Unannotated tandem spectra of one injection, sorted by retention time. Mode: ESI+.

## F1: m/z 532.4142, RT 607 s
strong (>30%): 532.415
medium (5-30%): 198.128 244.132 256.133
weak (<5%): 210.129 230.118 245.139 257.135 257.209 258.207 264.266 270.151 285.240 383.349 486.407

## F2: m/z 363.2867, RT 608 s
strong (>30%): 363.286

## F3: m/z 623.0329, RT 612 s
strong (>30%): 125.990 289.948 393.969 415.975 455.977 476.001 477.990 540.001 558.010 623.031
medium (5-30%): 269.940 311.955 373.964 457.993

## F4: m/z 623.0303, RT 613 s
strong (>30%): 331.954 351.958 393.974 413.977 455.988 475.996 540.007 558.017 619.523 623.033
medium (5-30%): 274.935 289.940 290.926 477.985 541.015

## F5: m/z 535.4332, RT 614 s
strong (>30%): 264.268 520.508
medium (5-30%): 252.268 265.271 282.277 502.499 521.509 532.412 533.416 535.430

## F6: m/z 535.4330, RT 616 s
strong (>30%): 264.269 520.509
medium (5-30%): 252.269 265.271 282.279 502.498 521.510 532.414 533.417 535.434
weak (<5%): 520.564

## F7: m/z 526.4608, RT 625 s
strong (>30%): 526.462
medium (5-30%): 164.144 210.150 222.147 285.248 523.603 524.444 524.591

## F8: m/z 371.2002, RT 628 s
strong (>30%): 325.195 371.199
medium (5-30%): 159.024 160.999 163.016 173.010 187.056 201.068 213.072 242.104 326.200 327.195 353.194 354.186 355.189
weak (<5%): 147.004 161.131 171.029 172.025 173.039 185.039 186.047 191.053 199.053 227.089 241.104 243.113 271.118 311.299 323.175 324.316 328.198

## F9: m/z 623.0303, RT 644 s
strong (>30%): 290.930 291.936 331.955 333.953 393.973 455.984 477.988 540.004 558.019 623.032
medium (5-30%): 115.965 204.975 226.976 243.195 245.937 267.936 287.948 289.943 309.954 413.976 415.968 475.998 541.013 620.392 621.418

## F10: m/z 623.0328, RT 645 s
strong (>30%): 477.992 540.001 623.030
medium (5-30%): 115.964 125.989 131.956 168.002 246.924 247.929 267.939 287.952 289.945 290.926 309.956 331.955 332.942 349.962 351.958 352.945 353.948 354.936 391.964 393.966 413.979 414.975 415.965 455.989 456.362 457.997 475.991 522.273 541.009 621.386

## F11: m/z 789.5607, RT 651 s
strong (>30%): 789.563
medium (5-30%): 184.074 357.280 358.281 397.273 398.275 415.280 768.589
weak (<5%): 109.098 150.136 161.134 193.122 201.168 204.140 215.177 247.168 248.165 276.207 322.249 340.266 359.287 375.281 416.287 434.294 447.286 448.287 714.551 715.556 732.563 769.588 770.589 785.618 787.585

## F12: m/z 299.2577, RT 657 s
strong (>30%): 257.249

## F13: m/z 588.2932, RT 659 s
strong (>30%): 288.147 301.155 588.294
medium (5-30%): 273.123 289.148 299.139 302.158
weak (<5%): 273.157

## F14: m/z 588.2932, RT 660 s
strong (>30%): 301.155 588.294
medium (5-30%): 229.135 273.120 288.148 289.148 299.141 302.155 515.261
weak (<5%): 273.161 572.457 586.278

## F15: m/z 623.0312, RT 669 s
strong (>30%): 290.920 331.946 393.973 413.257 540.005 558.016 623.036
medium (5-30%): 199.138 287.955 332.943 333.950 349.966 351.958 391.993 413.970 415.970 475.991 477.999 541.004

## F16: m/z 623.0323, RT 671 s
strong (>30%): 144.074 288.194 312.010 393.974 413.973 415.969 475.994 477.989 540.005 558.017 623.032
medium (5-30%): 208.967 245.935 264.266 287.963 310.996 333.946 455.983 603.370

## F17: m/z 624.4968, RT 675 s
strong (>30%): 540.005 622.029
medium (5-30%): 125.992 138.055 264.267 288.193 289.942 290.925 291.940 311.950 329.958 331.955 345.262 349.964 351.959 393.972 413.978 415.973 455.989 475.996 477.987 541.012 558.017
weak (<5%): 168.001 247.935 265.269 285.955 287.951 309.950 352.945 371.971 373.966 411.978 416.969 457.984 624.500

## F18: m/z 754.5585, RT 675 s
strong (>30%): 754.559
medium (5-30%): 176.991 313.272 382.333 454.293 455.288 679.554 736.540 752.541
weak (<5%): 165.098 323.253 324.260 357.272 436.285 679.517 751.531

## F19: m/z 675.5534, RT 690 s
strong (>30%): 283.263 357.279 358.283
medium (5-30%): 135.115 147.118 149.134 161.131 163.146 175.150 177.129 181.122 189.165 201.164 203.178 215.177 247.171 265.252 284.266 321.257 339.264 512.504
weak (<5%): 123.116 133.102 160.125 193.122 195.138 207.137 243.209 261.180 263.206 266.249 266.286 359.280 672.501

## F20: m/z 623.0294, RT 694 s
strong (>30%): 236.239 264.266 289.941 367.325 455.989 475.991 477.986 604.602 605.608 623.031
medium (5-30%): 262.254 265.273 288.926 313.271 331.954 351.965 368.325 393.960 395.966 413.979 415.968 476.989 478.978 540.008 541.015 603.578 605.562 619.360 620.514 621.423

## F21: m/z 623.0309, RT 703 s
strong (>30%): 125.989 236.238 264.269 269.934 287.943 289.941 313.278 393.971 475.990 540.006 558.020 604.599 605.566 605.608 623.032
medium (5-30%): 135.116 264.323 265.268 291.940 311.950 331.953 339.282 351.962 353.948 413.975 477.992 620.351

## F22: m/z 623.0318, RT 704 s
strong (>30%): 236.239 264.269 313.277 393.968 413.975 477.997 540.003 604.602 605.600 623.031
medium (5-30%): 250.252 262.256 274.931 282.276 331.950 349.963 351.960 367.324 415.981 541.018 558.017 586.593 587.586 619.366 621.450

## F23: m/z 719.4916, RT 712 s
strong (>30%): 264.269 265.269 414.299 698.560
medium (5-30%): 135.122 157.120 213.159 242.282 252.268 272.254 282.281 308.297 313.271 339.271 415.306 506.496 518.495 519.496 536.503 537.505 538.508 554.512 699.557 700.564 700.624 701.560 716.570 717.017 717.508 719.490

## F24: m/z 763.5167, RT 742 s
strong (>30%): 101.071
medium (5-30%): 357.276 358.285 375.294 466.299 763.519
weak (<5%): 480.288 495.272

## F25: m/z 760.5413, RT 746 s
strong (>30%): 101.070
medium (5-30%): 357.281 760.546
weak (<5%): 97.076 157.120 215.166

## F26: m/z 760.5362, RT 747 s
strong (>30%): 101.071
medium (5-30%): 97.077 157.118 206.145 357.280 757.577
weak (<5%): 758.510 758.633

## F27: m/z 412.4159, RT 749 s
strong (>30%): 412.414
medium (5-30%): 394.410 395.389

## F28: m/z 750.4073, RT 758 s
strong (>30%): 709.380 710.384 711.382
medium (5-30%): 579.508 693.351 694.340 712.385
weak (<5%): 748.567

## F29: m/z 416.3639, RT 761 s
strong (>30%): 151.075 191.107 416.363
medium (5-30%): 107.051 150.067 152.081 177.091 192.112 205.119
weak (<5%): 177.116

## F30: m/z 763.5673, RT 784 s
strong (>30%): 763.570
medium (5-30%): 313.272 314.276
weak (<5%): 185.041 761.542

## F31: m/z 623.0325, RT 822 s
strong (>30%): 351.956 477.987 540.009 558.019 623.030
medium (5-30%): 226.968 250.910 274.934 287.945 311.952 329.955 331.956 391.975 393.969 413.980 415.972 475.990 478.980 541.006

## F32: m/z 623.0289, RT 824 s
strong (>30%): 331.952 413.975 540.005 558.027 623.031
medium (5-30%): 291.939 311.952 333.957 393.966 415.973 455.985 475.994 477.992 519.998

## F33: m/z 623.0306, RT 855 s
strong (>30%): 393.970 455.985 475.994 477.989 540.003 558.015 623.031
medium (5-30%): 186.958 243.938 247.930 248.983 267.940 269.937 269.997 287.954 289.943 291.942 308.939 310.017 329.950 331.953 332.945 333.951 351.957 353.955 373.964 388.816 391.979 394.967 411.981 413.981 415.970 457.974 541.002 559.027 560.008

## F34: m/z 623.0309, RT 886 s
strong (>30%): 269.936 393.970 413.981 455.986 475.995 477.992 540.006 558.017 623.034
medium (5-30%): 125.989 184.968 186.969 245.938 246.923 265.948 267.934 287.949 289.944 290.003 290.925 291.940 309.957 311.945 331.953 351.961 353.958 354.942 371.959 373.956 391.973 411.986 414.958 415.975 520.006 540.993 602.040

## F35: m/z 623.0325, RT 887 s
strong (>30%): 331.954 393.972 455.986 475.994 477.992 540.005 558.016 623.030
medium (5-30%): 125.993 149.981 204.977 267.942 269.935 274.930 287.949 288.938 289.944 290.929 291.938 292.923 309.949 311.954 329.959 333.949 334.957 336.946 349.967 351.959 352.937 371.966 375.967 413.979 415.975 433.992 541.012 559.021

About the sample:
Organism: Homo sapiens
MS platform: maXis
Study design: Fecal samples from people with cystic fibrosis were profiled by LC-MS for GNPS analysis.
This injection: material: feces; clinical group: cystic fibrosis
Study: CF Fecal study
MassIVE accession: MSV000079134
